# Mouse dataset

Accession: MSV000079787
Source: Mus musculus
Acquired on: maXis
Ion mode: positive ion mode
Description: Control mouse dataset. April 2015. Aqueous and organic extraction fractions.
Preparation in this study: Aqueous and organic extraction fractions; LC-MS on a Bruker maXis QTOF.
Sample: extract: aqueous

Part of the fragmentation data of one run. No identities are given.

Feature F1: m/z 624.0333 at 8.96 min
mz 622.0293 abund 999
mz 540.0047 abund 121
mz 477.9881 abund 62

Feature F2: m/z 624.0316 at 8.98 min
mz 622.0289 abund 999
mz 558.0156 abund 51
mz 540.0065 abund 155
mz 477.9862 abund 60
mz 475.9942 abund 46
mz 393.9707 abund 44

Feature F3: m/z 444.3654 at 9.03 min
mz 444.3640 abund 999
mz 412.0653 abund 123
mz 398.2491 abund 123
mz 396.9753 abund 127
mz 367.2814 abund 196
mz 367.0864 abund 150
mz 365.1747 abund 221
mz 359.1822 abund 125
mz 355.1733 abund 158
mz 345.2331 abund 127
mz 327.2539 abund 133
mz 319.1983 abund 123
mz 286.1354 abund 139
mz 270.8653 abund 125
mz 264.0952 abund 142
mz 260.9608 abund 137
mz 257.1074 abund 127
mz 245.9377 abund 127
mz 228.9596 abund 148
mz 213.1084 abund 144
mz 195.0558 abund 156
mz 188.9176 abund 131
mz 185.9911 abund 175
mz 163.1420 abund 131
mz 145.0999 abund 137
mz 144.1005 abund 146
mz 131.0845 abund 144
mz 111.1164 abund 142

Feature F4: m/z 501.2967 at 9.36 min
mz 496.2513 abund 62
mz 495.2924 abund 56
mz 495.2361 abund 99
mz 478.2253 abund 118
mz 477.2260 abund 248
mz 462.2697 abund 76
mz 461.2605 abund 999
mz 460.2263 abund 112
mz 459.2131 abund 62
mz 443.2554 abund 202
mz 421.2028 abund 63
mz 379.0604 abund 55
mz 367.1776 abund 58
mz 364.9715 abund 140
mz 342.3068 abund 79
mz 341.3044 abund 791
mz 326.9592 abund 83
mz 308.9483 abund 91
mz 290.9348 abund 106
mz 285.2751 abund 58
mz 267.2644 abund 82
mz 195.0022 abund 175
mz 185.0743 abund 59
mz 184.0710 abund 67
mz 164.0125 abund 59
mz 145.9997 abund 84
mz 136.9277 abund 68
mz 120.9637 abund 84

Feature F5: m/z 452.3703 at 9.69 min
mz 452.3719 abund 999
mz 414.2696 abund 109
mz 392.1618 abund 130
mz 386.8688 abund 104
mz 372.7396 abund 117
mz 354.2058 abund 126
mz 335.1871 abund 544
mz 334.1516 abund 125
mz 331.1308 abund 109
mz 318.1852 abund 136
mz 317.1766 abund 948
mz 313.7188 abund 102
mz 299.1810 abund 99
mz 285.0621 abund 99
mz 283.9644 abund 99
mz 264.9850 abund 114
mz 259.2144 abund 102
mz 244.0185 abund 109
mz 240.0954 abund 106
mz 231.1478 abund 175
mz 226.0175 abund 104
mz 219.1028 abund 104
mz 184.0653 abund 99
mz 148.1177 abund 102
mz 125.0954 abund 107
mz 121.1065 abund 102
mz 110.0677 abund 107
mz 95.0861 abund 166

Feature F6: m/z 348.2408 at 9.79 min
mz 329.1971 abund 266
mz 317.1866 abund 132
mz 313.2010 abund 193
mz 312.2367 abund 118
mz 311.3089 abund 134
mz 311.1880 abund 999
mz 294.1752 abund 269
mz 293.1773 abund 938
mz 230.1343 abund 304
mz 223.0455 abund 258
mz 210.1291 abund 118
mz 200.9309 abund 124
mz 193.1204 abund 172
mz 184.1066 abund 130
mz 180.1454 abund 189
mz 179.1423 abund 351
mz 177.9427 abund 159
mz 175.1449 abund 193
mz 154.0448 abund 118
mz 149.0125 abund 172
mz 140.1052 abund 120
mz 134.9925 abund 191
mz 131.0008 abund 613
mz 123.0802 abund 206
mz 121.0358 abund 120
mz 114.0257 abund 136
mz 112.0280 abund 351
mz 110.9737 abund 180

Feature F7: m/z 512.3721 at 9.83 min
mz 386.2229 abund 72
mz 385.2240 abund 134
mz 369.3464 abund 95
mz 367.2158 abund 55
mz 350.2411 abund 77
mz 349.2420 abund 116
mz 348.7420 abund 298
mz 348.2410 abund 999
mz 329.1980 abund 240
mz 313.1925 abund 51
mz 312.1920 abund 158
mz 311.2581 abund 94
mz 311.1874 abund 710
mz 294.1831 abund 109
mz 293.1779 abund 404
mz 239.1335 abund 53
mz 237.2208 abund 77
mz 232.1293 abund 49
mz 230.1338 abund 467
mz 223.0482 abund 264
mz 193.1150 abund 113
mz 184.1087 abund 75
mz 175.1458 abund 54
mz 149.0146 abund 51
mz 142.0249 abund 135
mz 137.1288 abund 57
mz 131.0013 abund 165
mz 112.0268 abund 230

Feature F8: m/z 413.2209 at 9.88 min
mz 373.2397 abund 52
mz 347.2031 abund 57
mz 337.2000 abund 162
mz 331.2313 abund 56
mz 330.1970 abund 73
mz 329.1968 abund 444
mz 323.2283 abund 74
mz 320.2087 abund 79
mz 319.1894 abund 185
mz 313.1915 abund 121
mz 312.1902 abund 192
mz 311.1879 abund 999
mz 295.1873 abund 65
mz 294.1801 abund 175
mz 293.2205 abund 56
mz 293.1764 abund 793
mz 291.1325 abund 52
mz 277.1582 abund 51
mz 275.3118 abund 53
mz 249.1032 abund 57
mz 224.9778 abund 52
mz 195.0725 abund 53
mz 192.9518 abund 118
mz 185.1018 abund 57
mz 184.0670 abund 52
mz 163.0187 abund 50
mz 147.0830 abund 52
mz 107.0116 abund 50

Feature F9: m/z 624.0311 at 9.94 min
mz 622.0289 abund 999
mz 540.0055 abund 135
mz 477.9885 abund 51

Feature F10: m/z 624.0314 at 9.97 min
mz 624.0314 abund 40
mz 622.0291 abund 999
mz 558.0179 abund 44
mz 540.0065 abund 129
mz 477.9882 abund 41

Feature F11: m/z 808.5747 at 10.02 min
mz 808.5809 abund 125
mz 750.5147 abund 111
mz 749.5105 abund 117
mz 666.5828 abund 52
mz 665.5854 abund 63
mz 627.5323 abund 79
mz 625.5099 abund 118
mz 601.5289 abund 105
mz 506.3404 abund 55
mz 479.2401 abund 78
mz 470.1818 abund 58
mz 457.2308 abund 140
mz 456.2204 abund 272
mz 418.2288 abund 58
mz 408.3004 abund 54
mz 394.2301 abund 58
mz 393.2286 abund 137
mz 391.2133 abund 58
mz 351.2644 abund 68
mz 338.2097 abund 58
mz 337.2064 abund 103
mz 320.1942 abund 66
mz 319.1928 abund 158
mz 193.9961 abund 81
mz 184.0726 abund 999
mz 146.9826 abund 127
mz 142.0246 abund 53
mz 125.0010 abund 79

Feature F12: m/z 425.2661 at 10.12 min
mz 425.2674 abund 999
mz 376.3144 abund 38
mz 369.3008 abund 74
mz 362.2939 abund 36
mz 338.1879 abund 37
mz 337.2023 abund 67
mz 320.1996 abund 43
mz 311.2811 abund 49
mz 304.2109 abund 47
mz 302.1216 abund 43
mz 285.2171 abund 37
mz 284.2264 abund 43
mz 267.2656 abund 69
mz 237.1137 abund 39
mz 197.1182 abund 48
mz 184.0879 abund 55
mz 171.1306 abund 39
mz 160.0782 abund 45
mz 160.0404 abund 36
mz 151.0412 abund 35
mz 149.1296 abund 35
mz 137.0574 abund 60
mz 135.0446 abund 47
mz 134.9937 abund 35
mz 126.0323 abund 37
mz 122.1042 abund 38
mz 97.1044 abund 37
mz 77.9916 abund 39

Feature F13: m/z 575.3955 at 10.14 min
mz 515.2996 abund 147
mz 398.7572 abund 102
mz 398.2562 abund 496
mz 392.2944 abund 72
mz 374.2455 abund 75
mz 368.1927 abund 136
mz 367.1932 abund 222
mz 337.2001 abund 262
mz 263.2392 abund 120
mz 223.1104 abund 170
mz 222.1210 abund 70
mz 221.1183 abund 999
mz 212.1092 abund 137
mz 206.1172 abund 69
mz 197.1159 abund 130
mz 193.0708 abund 71
mz 184.0986 abund 69
mz 184.0737 abund 113
mz 175.0959 abund 92
mz 167.0716 abund 72
mz 161.0694 abund 76
mz 152.0629 abund 70
mz 149.0111 abund 95
mz 148.0428 abund 75
mz 135.1147 abund 131
mz 131.0862 abund 70
mz 130.9991 abund 401
mz 124.9955 abund 71

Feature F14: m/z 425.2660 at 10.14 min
mz 425.2651 abund 999
mz 383.3038 abund 53
mz 379.1537 abund 59
mz 368.2696 abund 52
mz 355.2147 abund 68
mz 345.2000 abund 54
mz 343.1950 abund 55
mz 337.2050 abund 75
mz 323.2210 abund 57
mz 321.2227 abund 59
mz 289.2343 abund 53
mz 243.2051 abund 59
mz 209.0920 abund 57
mz 175.1478 abund 54
mz 162.0341 abund 55
mz 161.0307 abund 51
mz 159.1203 abund 65
mz 154.9157 abund 73
mz 144.0994 abund 101
mz 140.8626 abund 54
mz 139.9947 abund 52
mz 137.1342 abund 62
mz 137.0583 abund 150
mz 133.0400 abund 51
mz 132.0731 abund 60
mz 131.0002 abund 115
mz 123.0782 abund 61
mz 110.9571 abund 54

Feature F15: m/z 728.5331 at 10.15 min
mz 377.2663 abund 256
mz 375.2605 abund 127
mz 374.7596 abund 456
mz 374.2591 abund 999
mz 337.2049 abund 84
mz 319.1942 abund 65
mz 243.1423 abund 68
mz 197.1185 abund 120

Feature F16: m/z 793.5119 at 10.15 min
mz 606.5541 abund 54
mz 605.5505 abund 95
mz 440.2422 abund 88
mz 439.2355 abund 375
mz 412.7809 abund 46
mz 395.2366 abund 42
mz 394.2343 abund 168
mz 393.2306 abund 674
mz 363.2133 abund 44
mz 355.2145 abund 124
mz 338.2050 abund 175
mz 337.2041 abund 999
mz 321.2029 abund 43
mz 320.1977 abund 204
mz 319.1942 abund 757
mz 184.0731 abund 83

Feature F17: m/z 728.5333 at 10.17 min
mz 377.2664 abund 241
mz 375.2605 abund 107
mz 374.7601 abund 432
mz 374.2591 abund 999
mz 337.2054 abund 67
mz 319.1943 abund 70
mz 243.1425 abund 63
mz 206.1242 abund 43
mz 197.1187 abund 123

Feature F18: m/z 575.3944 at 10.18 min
mz 515.3116 abund 306
mz 478.3239 abund 147
mz 404.2093 abund 188
mz 398.7583 abund 120
mz 398.2552 abund 274
mz 385.2663 abund 178
mz 374.2578 abund 219
mz 368.1992 abund 149
mz 367.1943 abund 197
mz 338.2064 abund 171
mz 337.2018 abund 337
mz 320.2108 abund 132
mz 319.1987 abund 118
mz 295.0547 abund 120
mz 283.0501 abund 195
mz 243.1448 abund 127
mz 237.0373 abund 115
mz 221.1191 abund 999
mz 215.0683 abund 115
mz 209.1167 abund 111
mz 198.9766 abund 127
mz 195.9715 abund 115
mz 186.0970 abund 125
mz 184.1015 abund 197
mz 184.0680 abund 154
mz 149.0096 abund 125
mz 131.0010 abund 163
mz 129.0717 abund 120

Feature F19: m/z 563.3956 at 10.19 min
mz 413.2016 abund 259
mz 411.2018 abund 391
mz 387.2520 abund 571
mz 386.7606 abund 788
mz 386.2564 abund 935
mz 383.2045 abund 335
mz 374.7596 abund 316
mz 374.2513 abund 457
mz 361.2035 abund 296
mz 343.1902 abund 412
mz 337.2016 abund 608
mz 319.1929 abund 391
mz 301.0781 abund 296
mz 264.2352 abund 237
mz 263.2360 abund 883
mz 245.2242 abund 389
mz 233.0027 abund 227
mz 229.0000 abund 275
mz 209.1196 abund 999
mz 201.0009 abund 219
mz 197.1194 abund 351
mz 189.0044 abund 262
mz 181.1039 abund 228
mz 175.1455 abund 244
mz 163.1469 abund 307
mz 161.1309 abund 259
mz 135.1194 abund 421
mz 131.0007 abund 804

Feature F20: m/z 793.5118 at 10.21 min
mz 606.5436 abund 58
mz 605.5453 abund 49
mz 440.2426 abund 96
mz 439.2361 abund 327
mz 404.1984 abund 52
mz 395.2377 abund 43
mz 394.2347 abund 149
mz 393.2296 abund 818
mz 355.2147 abund 87
mz 338.2067 abund 167
mz 337.2031 abund 999
mz 320.1980 abund 159
mz 319.1929 abund 877
mz 184.0729 abund 124

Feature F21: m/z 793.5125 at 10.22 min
mz 606.5580 abund 70
mz 605.5491 abund 77
mz 440.2376 abund 123
mz 439.2339 abund 324
mz 395.2343 abund 56
mz 394.2322 abund 214
mz 393.2306 abund 847
mz 355.2130 abund 128
mz 339.2034 abund 68
mz 338.2067 abund 223
mz 337.2037 abund 999
mz 321.1946 abund 41
mz 320.1967 abund 123
mz 319.1937 abund 784
mz 184.0728 abund 103

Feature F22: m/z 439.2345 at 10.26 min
mz 393.2279 abund 71
mz 375.2223 abund 57
mz 355.2153 abund 158
mz 339.2072 abund 46
mz 338.2081 abund 161
mz 337.2029 abund 999
mz 321.2054 abund 72
mz 320.1942 abund 98
mz 319.2742 abund 46
mz 319.1936 abund 932
mz 197.1177 abund 60
mz 163.1496 abund 43
mz 98.9772 abund 65

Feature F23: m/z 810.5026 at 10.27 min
mz 808.5828 abund 70
mz 629.5523 abund 58
mz 627.5289 abund 54
mz 458.2238 abund 46
mz 457.2284 abund 234
mz 456.2255 abund 642
mz 394.2351 abund 57
mz 393.2300 abund 435
mz 355.2159 abund 69
mz 338.2054 abund 141
mz 337.2021 abund 647
mz 320.1965 abund 58
mz 319.1931 abund 513
mz 184.0728 abund 999
mz 146.9793 abund 95
mz 124.9976 abund 48

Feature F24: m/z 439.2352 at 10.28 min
mz 375.2159 abund 86
mz 356.2268 abund 52
mz 355.2193 abund 148
mz 341.3043 abund 64
mz 339.2067 abund 41
mz 338.2094 abund 195
mz 337.2568 abund 45
mz 337.2039 abund 999
mz 320.1989 abund 240
mz 319.1927 abund 944
mz 317.1782 abund 50
mz 253.1622 abund 58

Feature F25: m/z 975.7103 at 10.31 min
mz 847.5614 abund 76
mz 817.3701 abund 70
mz 624.3463 abund 74
mz 623.4424 abund 104
mz 622.4408 abund 260
mz 621.5497 abund 73
mz 621.4364 abund 766
mz 582.2397 abund 67
mz 578.3515 abund 80
mz 577.5266 abund 83
mz 544.2740 abund 73
mz 469.7462 abund 67
mz 445.3298 abund 77
mz 411.2425 abund 112
mz 395.2348 abund 109
mz 394.2368 abund 400
mz 393.2296 abund 991
mz 357.1677 abund 74
mz 355.2138 abund 188
mz 340.2882 abund 68
mz 338.2111 abund 349
mz 337.2684 abund 85
mz 337.2044 abund 970
mz 320.1968 abund 155
mz 319.1938 abund 999
mz 279.0860 abund 71
mz 264.2690 abund 86
mz 199.1800 abund 70

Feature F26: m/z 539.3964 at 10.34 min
mz 393.2332 abund 165
mz 387.2345 abund 171
mz 375.2586 abund 242
mz 374.7556 abund 318
mz 374.2566 abund 928
mz 363.2530 abund 189
mz 362.7607 abund 453
mz 362.2568 abund 907
mz 361.2507 abund 146
mz 355.2131 abund 225
mz 338.2077 abund 213
mz 337.2727 abund 186
mz 337.2037 abund 765
mz 320.2001 abund 195
mz 319.1935 abund 762
mz 304.1799 abund 159
mz 295.2021 abund 151
mz 243.1414 abund 261
mz 231.1411 abund 238
mz 223.0476 abund 210
mz 206.1236 abund 587
mz 197.1178 abund 999
mz 184.0711 abund 348
mz 149.0129 abund 289
mz 131.0019 abund 409
mz 123.1179 abund 163
mz 109.1042 abund 197
mz 104.1069 abund 336

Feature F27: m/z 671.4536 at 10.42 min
mz 638.6159 abund 46
mz 622.0168 abund 102
mz 536.2202 abund 45
mz 523.2981 abund 47
mz 495.3543 abund 52
mz 447.2763 abund 45
mz 393.2307 abund 159
mz 383.7789 abund 47
mz 375.2384 abund 65
mz 365.2202 abund 45
mz 361.2451 abund 46
mz 355.2195 abund 56
mz 343.2006 abund 52
mz 342.1829 abund 90
mz 341.2397 abund 45
mz 341.1747 abund 238
mz 339.2001 abund 56
mz 338.2110 abund 50
mz 337.2028 abund 320
mz 336.1941 abund 71
mz 335.1877 abund 412
mz 320.1894 abund 81
mz 319.1926 abund 135
mz 318.1784 abund 141
mz 317.1776 abund 999
mz 204.0831 abund 54
mz 184.0698 abund 122
mz 82.9651 abund 45

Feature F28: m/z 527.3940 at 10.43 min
mz 388.2427 abund 118
mz 387.2321 abund 107
mz 369.2304 abund 126
mz 363.2568 abund 126
mz 362.7577 abund 181
mz 362.2561 abund 999
mz 354.3091 abund 179
mz 350.2561 abund 302
mz 342.3095 abund 178
mz 341.3043 abund 475
mz 338.2022 abund 110
mz 337.2024 abund 446
mz 332.2163 abund 171
mz 331.2164 abund 239
mz 319.1939 abund 232
mz 313.2024 abund 270
mz 296.1956 abund 144
mz 243.1394 abund 148
mz 231.1421 abund 471
mz 223.0444 abund 333
mz 208.9967 abund 110
mz 206.1221 abund 205
mz 197.1180 abund 634
mz 184.0725 abund 159
mz 149.0118 abund 129
mz 131.0016 abund 513
mz 112.0270 abund 311
mz 109.1012 abund 200

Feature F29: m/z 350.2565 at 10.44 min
mz 339.8697 abund 145
mz 332.2173 abund 232
mz 331.2138 abund 413
mz 323.1836 abund 110
mz 319.1970 abund 163
mz 313.2007 abund 590
mz 311.1818 abund 120
mz 296.1956 abund 308
mz 295.1920 abund 999
mz 267.1732 abund 120
mz 256.0871 abund 110
mz 240.1511 abund 122
mz 231.1458 abund 124
mz 223.0489 abund 432
mz 212.1708 abund 110
mz 184.0786 abund 119
mz 179.0888 abund 115
mz 179.0701 abund 108
mz 165.0560 abund 120
mz 154.1231 abund 133
mz 152.0063 abund 108
mz 149.0102 abund 361
mz 132.0042 abund 110
mz 131.0018 abund 746
mz 117.0272 abund 110
mz 112.0264 abund 358
mz 93.0659 abund 129
mz 82.0720 abund 115

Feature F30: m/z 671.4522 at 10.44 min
mz 622.0287 abund 768
mz 476.3080 abund 145
mz 405.2257 abund 166
mz 393.2554 abund 453
mz 384.2898 abund 158
mz 375.2493 abund 143
mz 371.2570 abund 185
mz 369.2233 abund 164
mz 350.7460 abund 145
mz 342.7682 abund 339
mz 342.2685 abund 185
mz 341.1771 abund 606
mz 338.2081 abund 220
mz 337.2054 abund 465
mz 336.1913 abund 214
mz 335.1909 abund 961
mz 320.1966 abund 253
mz 319.1968 abund 555
mz 318.1812 abund 170
mz 317.1768 abund 999
mz 316.7366 abund 158
mz 313.2728 abund 276
mz 237.0461 abund 204
mz 227.0399 abund 154
mz 223.1523 abund 156
mz 207.0697 abund 156
mz 162.0228 abund 145
mz 140.0770 abund 156

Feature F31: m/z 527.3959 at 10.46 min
mz 387.2415 abund 142
mz 363.2610 abund 119
mz 362.7601 abund 511
mz 362.2572 abund 999
mz 350.7581 abund 164
mz 350.2572 abund 85
mz 342.3064 abund 81
mz 341.3015 abund 252
mz 337.2036 abund 276
mz 331.2139 abund 126
mz 319.1931 abund 232
mz 314.2743 abund 72
mz 314.2111 abund 77
mz 313.2705 abund 81
mz 313.2026 abund 280
mz 295.1933 abund 146
mz 243.1437 abund 154
mz 240.1500 abund 89
mz 231.1443 abund 534
mz 223.0495 abund 306
mz 197.1172 abund 239
mz 184.0729 abund 92
mz 175.1450 abund 82
mz 173.0177 abund 82
mz 155.0098 abund 118
mz 149.0100 abund 102
mz 131.0022 abund 371
mz 112.0282 abund 205

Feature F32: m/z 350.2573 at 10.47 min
mz 350.2614 abund 209
mz 337.2094 abund 145
mz 335.2115 abund 121
mz 333.2296 abund 163
mz 332.2239 abund 145
mz 331.2170 abund 870
mz 315.2130 abund 149
mz 314.2103 abund 173
mz 313.2685 abund 173
mz 313.2043 abund 999
mz 303.1808 abund 129
mz 296.2062 abund 206
mz 295.1940 abund 702
mz 294.1970 abund 135
mz 239.2360 abund 118
mz 231.1405 abund 323
mz 224.0491 abund 118
mz 223.0493 abund 604
mz 185.1153 abund 116
mz 167.0200 abund 166
mz 149.0125 abund 269
mz 147.0805 abund 118
mz 131.0008 abund 423
mz 112.9927 abund 119
mz 112.0283 abund 571
mz 110.0720 abund 114
mz 103.0245 abund 119
mz 95.0837 abund 258

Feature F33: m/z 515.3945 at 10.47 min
mz 406.2500 abund 104
mz 405.2502 abund 131
mz 388.2488 abund 164
mz 387.2422 abund 463
mz 375.2637 abund 87
mz 374.2580 abund 81
mz 369.2352 abund 124
mz 362.7552 abund 77
mz 362.2544 abund 78
mz 359.2545 abund 85
mz 350.7572 abund 309
mz 350.2550 abund 999
mz 337.2040 abund 114
mz 332.2166 abund 130
mz 331.2140 abund 392
mz 314.2074 abund 84
mz 313.2754 abund 158
mz 313.2057 abund 312
mz 297.2069 abund 87
mz 295.1947 abund 305
mz 240.1481 abund 115
mz 231.1421 abund 809
mz 223.0472 abund 442
mz 197.1126 abund 114
mz 149.0126 abund 178
mz 131.0009 abund 217
mz 112.0262 abund 278
mz 109.1046 abund 78

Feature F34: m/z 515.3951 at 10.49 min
mz 506.3604 abund 84
mz 405.2549 abund 132
mz 387.2409 abund 360
mz 375.2653 abund 99
mz 374.2556 abund 81
mz 362.2538 abund 118
mz 352.2577 abund 87
mz 351.2560 abund 163
mz 350.7591 abund 347
mz 350.2570 abund 999
mz 341.2990 abund 112
mz 332.2161 abund 89
mz 331.2151 abund 315
mz 319.1969 abund 100
mz 314.2809 abund 82
mz 313.2758 abund 108
mz 313.2047 abund 412
mz 296.2042 abund 137
mz 295.1917 abund 237
mz 231.1416 abund 684
mz 223.0470 abund 299
mz 222.1413 abund 112
mz 203.1290 abund 143
mz 197.1190 abund 211
mz 149.0097 abund 233
mz 131.0014 abund 552
mz 114.0198 abund 80
mz 112.0272 abund 615

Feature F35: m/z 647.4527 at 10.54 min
mz 647.4485 abund 210
mz 645.4364 abund 112
mz 643.9964 abund 114
mz 628.3504 abund 117
mz 510.2501 abund 101
mz 468.3234 abund 135
mz 393.2622 abund 154
mz 393.2284 abund 300
mz 361.2297 abund 109
mz 355.2073 abund 141
mz 338.2080 abund 383
mz 337.2034 abund 933
mz 336.1927 abund 115
mz 335.1881 abund 324
mz 332.2118 abund 144
mz 320.1938 abund 212
mz 319.1914 abund 973
mz 318.1773 abund 125
mz 317.1769 abund 999
mz 311.1905 abund 170
mz 295.1948 abund 143
mz 265.0207 abund 122
mz 206.0266 abund 101
mz 187.1108 abund 115
mz 184.0748 abund 149
mz 175.1106 abund 104
mz 171.0601 abund 115
mz 137.0641 abund 112

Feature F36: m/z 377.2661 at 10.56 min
mz 377.2656 abund 776
mz 375.2649 abund 41
mz 337.2115 abund 82
mz 334.2005 abund 44
mz 329.1984 abund 187
mz 324.6703 abund 46
mz 324.1720 abund 45
mz 317.1833 abund 48
mz 315.1731 abund 79
mz 312.1915 abund 48
mz 311.2409 abund 47
mz 311.1879 abund 999
mz 294.1791 abund 98
mz 293.1775 abund 704
mz 287.2406 abund 70
mz 247.1720 abund 52
mz 232.9884 abund 41
mz 229.0710 abund 46
mz 208.9998 abund 49
mz 207.1223 abund 40
mz 199.1445 abund 41
mz 184.0712 abund 43
mz 168.9893 abund 45
mz 167.1060 abund 41
mz 163.0378 abund 41
mz 131.0018 abund 42
mz 122.1085 abund 43
mz 105.0015 abund 42

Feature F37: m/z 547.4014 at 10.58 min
mz 330.2029 abund 67
mz 329.1971 abund 373
mz 313.1903 abund 56
mz 312.1901 abund 140
mz 311.1878 abund 999
mz 295.1949 abund 41
mz 294.1800 abund 112
mz 293.1779 abund 572

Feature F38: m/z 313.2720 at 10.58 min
mz 311.1883 abund 999
mz 296.2042 abund 138
mz 295.1963 abund 118
mz 294.1797 abund 241
mz 293.1772 abund 805
mz 257.2414 abund 87
mz 255.1253 abund 175
mz 231.0845 abund 88
mz 224.0712 abund 85
mz 223.0743 abund 91
mz 195.0637 abund 81
mz 193.0873 abund 82
mz 190.0929 abund 81
mz 189.0133 abund 87
mz 186.0521 abund 81
mz 165.0158 abund 82
mz 158.9692 abund 94
mz 157.0408 abund 82
mz 154.0226 abund 79
mz 151.1096 abund 85
mz 138.0329 abund 78
mz 137.1318 abund 107
mz 136.9314 abund 82
mz 133.0376 abund 85
mz 132.9871 abund 87
mz 128.9875 abund 85
mz 111.1038 abund 82
mz 110.9736 abund 84

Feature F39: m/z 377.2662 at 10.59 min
mz 377.2646 abund 992
mz 375.2418 abund 59
mz 345.2091 abund 78
mz 341.1994 abund 76
mz 339.2180 abund 63
mz 337.2083 abund 50
mz 329.2013 abund 404
mz 323.1553 abund 53
mz 319.1909 abund 90
mz 312.1949 abund 94
mz 311.1883 abund 999
mz 309.1794 abund 50
mz 294.1870 abund 105
mz 293.1790 abund 754
mz 287.2441 abund 74
mz 285.1028 abund 50
mz 277.1974 abund 57
mz 269.2223 abund 60
mz 243.0809 abund 73
mz 241.0681 abund 58
mz 222.1301 abund 55
mz 211.1084 abund 48
mz 206.1240 abund 59
mz 198.0722 abund 52
mz 197.1170 abund 127
mz 184.0734 abund 89
mz 131.0018 abund 136
mz 112.0245 abund 49

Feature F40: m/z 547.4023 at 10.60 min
mz 545.4036 abund 46
mz 330.2060 abund 79
mz 329.1984 abund 299
mz 312.1914 abund 208
mz 311.1887 abund 999
mz 294.1789 abund 184
mz 293.1775 abund 683

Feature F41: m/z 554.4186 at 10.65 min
mz 413.2578 abund 87
mz 395.2477 abund 82
mz 377.7731 abund 73
mz 377.2745 abund 197
mz 376.7724 abund 413
mz 376.2719 abund 875
mz 375.7591 abund 87
mz 375.2655 abund 225
mz 357.2315 abund 106
mz 340.2231 abund 132
mz 339.2911 abund 55
mz 339.2199 abund 407
mz 337.2053 abund 59
mz 322.2119 abund 117
mz 321.2096 abund 394
mz 319.1920 abund 73
mz 265.2508 abund 107
mz 247.2430 abund 69
mz 244.1493 abund 999
mz 243.1412 abund 60
mz 223.0482 abund 498
mz 207.1310 abund 109
mz 206.1227 abund 61
mz 197.1174 abund 99
mz 149.0114 abund 154
mz 135.1144 abund 67
mz 131.0011 abund 256
mz 112.0274 abund 915

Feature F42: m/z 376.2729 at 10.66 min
mz 357.2286 abund 188
mz 340.2228 abund 159
mz 339.2197 abund 999
mz 337.2038 abund 158
mz 323.2126 abund 45
mz 322.2102 abund 164
mz 321.2088 abund 666
mz 319.1938 abund 111
mz 265.2520 abund 118
mz 244.1503 abund 163
mz 225.0454 abund 56
mz 223.0484 abund 459
mz 207.1352 abund 60
mz 206.1218 abund 47
mz 197.1157 abund 54
mz 149.1371 abund 61
mz 149.0114 abund 171
mz 135.1160 abund 50
mz 132.0043 abund 63
mz 131.0011 abund 607
mz 123.1165 abund 46
mz 121.0989 abund 64
mz 121.0342 abund 124
mz 112.0273 abund 493
mz 109.1011 abund 61
mz 107.0846 abund 48
mz 103.0209 abund 94
mz 98.9746 abund 42

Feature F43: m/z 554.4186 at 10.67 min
mz 414.2622 abund 48
mz 413.2542 abund 63
mz 395.2460 abund 105
mz 377.2729 abund 164
mz 376.7723 abund 487
mz 376.2718 abund 999
mz 375.7643 abund 129
mz 375.2639 abund 251
mz 357.2292 abund 119
mz 340.2231 abund 130
mz 339.2207 abund 436
mz 337.2026 abund 136
mz 322.2115 abund 45
mz 321.2087 abund 232
mz 319.1937 abund 51
mz 265.2509 abund 70
mz 246.1443 abund 97
mz 244.1493 abund 879
mz 243.1419 abund 45
mz 223.0477 abund 268
mz 207.1291 abund 56
mz 206.1243 abund 59
mz 197.1169 abund 130
mz 184.0709 abund 57
mz 149.0120 abund 101
mz 131.0013 abund 215
mz 112.0277 abund 564
mz 109.1001 abund 75

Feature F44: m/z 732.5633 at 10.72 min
mz 380.2841 abund 103
mz 379.2817 abund 991
mz 377.2726 abund 141
mz 376.7749 abund 454
mz 376.2735 abund 999
mz 375.2647 abund 87
mz 339.2204 abund 55
mz 321.2088 abund 51
mz 244.1501 abund 178

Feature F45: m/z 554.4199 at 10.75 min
mz 413.2539 abund 73
mz 395.2435 abund 82
mz 378.2659 abund 43
mz 377.2759 abund 129
mz 376.7740 abund 528
mz 376.2726 abund 999
mz 375.7641 abund 43
mz 375.2672 abund 48
mz 357.2300 abund 99
mz 340.2222 abund 63
mz 339.2862 abund 71
mz 339.2187 abund 429
mz 322.2116 abund 73
mz 321.2082 abund 287
mz 265.2543 abund 50
mz 245.1506 abund 54
mz 244.1495 abund 511
mz 223.0473 abund 219
mz 207.1319 abund 164
mz 198.1257 abund 75
mz 149.0108 abund 72
mz 131.0013 abund 174
mz 112.0280 abund 151

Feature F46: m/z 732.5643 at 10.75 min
mz 380.2846 abund 102
mz 379.2817 abund 999
mz 377.2729 abund 156
mz 376.7747 abund 409
mz 376.2734 abund 968
mz 375.2646 abund 73
mz 339.2196 abund 53
mz 321.2088 abund 41
mz 244.1500 abund 138

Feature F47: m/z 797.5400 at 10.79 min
mz 660.4741 abund 76
mz 659.4806 abund 115
mz 655.5519 abund 133
mz 507.3545 abund 54
mz 506.3702 abund 87
mz 443.2534 abund 57
mz 442.2524 abund 228
mz 441.3402 abund 83
mz 441.2492 abund 601
mz 397.2690 abund 66
mz 396.2517 abund 290
mz 395.3092 abund 57
mz 395.2452 abund 636
mz 393.2296 abund 80
mz 383.2486 abund 63
mz 371.2172 abund 51
mz 357.2326 abund 470
mz 340.2229 abund 250
mz 339.2182 abund 999
mz 337.2035 abund 79
mz 322.2125 abund 154
mz 321.2096 abund 477
mz 319.1959 abund 74
mz 247.2415 abund 57
mz 185.0771 abund 80
mz 184.0721 abund 819
mz 125.0007 abund 71
mz 109.1093 abund 54

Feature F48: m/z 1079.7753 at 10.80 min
mz 724.4862 abund 50
mz 723.4840 abund 114
mz 369.2005 abund 45
mz 368.1954 abund 253
mz 367.1939 abund 999

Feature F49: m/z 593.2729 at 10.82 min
mz 593.2744 abund 999
mz 574.4257 abund 60
mz 562.2635 abund 48
mz 535.2557 abund 55
mz 534.2537 abund 142
mz 533.2538 abund 232
mz 520.2470 abund 48
mz 507.3600 abund 42
mz 505.2127 abund 57
mz 494.2134 abund 46
mz 487.2397 abund 46
mz 462.2487 abund 81
mz 461.2333 abund 104
mz 460.2184 abund 42
mz 459.2208 abund 50
mz 447.2086 abund 54
mz 446.2102 abund 56
mz 419.2713 abund 44
mz 361.2563 abund 44
mz 338.2045 abund 68
mz 321.2141 abund 50
mz 282.2768 abund 42
mz 254.1321 abund 42
mz 184.0747 abund 75
mz 181.0517 abund 44
mz 137.0596 abund 55
mz 125.0022 abund 41
mz 109.1094 abund 44

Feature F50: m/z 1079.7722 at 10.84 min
mz 724.4857 abund 53
mz 723.4882 abund 144
mz 368.1965 abund 242
mz 367.1938 abund 999

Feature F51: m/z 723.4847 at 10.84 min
mz 398.2860 abund 54
mz 397.2823 abund 129
mz 395.2431 abund 67
mz 379.2747 abund 87
mz 378.2655 abund 102
mz 376.7740 abund 128
mz 376.2668 abund 265
mz 369.2797 abund 175
mz 369.1989 abund 77
mz 368.7859 abund 143
mz 368.2827 abund 302
mz 368.1954 abund 486
mz 367.7780 abund 108
mz 367.2744 abund 141
mz 367.1919 abund 999
mz 365.2596 abund 83
mz 363.7672 abund 59
mz 363.2694 abund 126
mz 343.1650 abund 56
mz 339.2919 abund 55
mz 339.2266 abund 63
mz 321.2130 abund 56
mz 265.2480 abund 107
mz 236.1601 abund 109
mz 227.0391 abund 61
mz 207.0721 abund 65
mz 184.0737 abund 242
mz 107.0886 abund 70
